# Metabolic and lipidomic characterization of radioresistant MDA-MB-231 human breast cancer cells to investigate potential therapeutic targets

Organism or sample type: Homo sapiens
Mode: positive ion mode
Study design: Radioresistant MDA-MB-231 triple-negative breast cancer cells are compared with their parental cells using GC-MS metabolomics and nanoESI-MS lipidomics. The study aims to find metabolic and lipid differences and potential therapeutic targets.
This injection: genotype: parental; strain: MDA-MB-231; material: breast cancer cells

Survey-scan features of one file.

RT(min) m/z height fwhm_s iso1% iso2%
1.33 823.6 1.2e4 1 80 -
1.33 824.4 1.1e4 1 - -
1.33 785.2 1.1e4 2 - -
1.33 810.9 1.1e4 1 - -
1.33 810.2 1.0e4 2 - -
1.33 825.8 9.9e3 1 - -
1.33 617.4 9.8e3 2 - -
1.33 759.9 2.1e4 1 - -
1.33 734.2 2.1e4 1 - -
1.33 783.7 2.0e4 1 51 -
1.33 508.4 1.9e4 1 - -
1.33 818.2 1.8e4 1 83 -
1.33 509.3 1.8e4 1 43 -
1.33 819.4 1.8e4 2 - -
1.33 1010.3 1.8e4 2 - -
1.33 612.4 1.8e4 2 - -
1.33 596.3 1.7e4 1 54 -
1.33 611.4 1.6e4 2 - -
1.33 596.0 1.6e4 2 55 -
1.33 809.5 1.6e4 1 70 -
1.33 735.5 1.6e4 2 - -
1.33 834.0 1.6e4 1 78 -
1.33 735.2 1.6e4 1 - -
1.33 785.6 1.6e4 1 - -
1.33 786.3 1.6e4 2 - -
1.33 597.1 1.6e4 1 - -
1.33 614.3 1.5e4 2 - -
1.33 613.3 1.5e4 2 - -
1.33 612.0 1.5e4 2 - -
1.33 747.6 1.5e4 2 63 -
1.33 721.4 1.4e4 2 73 -
1.33 792.4 1.4e4 2 78 -
1.33 721.9 1.3e4 1 - -
1.33 792.7 1.3e4 2 81 -
1.33 748.1 1.3e4 2 72 -
1.33 614.6 1.3e4 1 - -
1.33 811.5 1.3e4 2 - -
1.33 800.4 1.3e4 1 - -
1.33 707.6 1.3e4 1 70 -
1.33 628.6 1.3e4 2 65 -
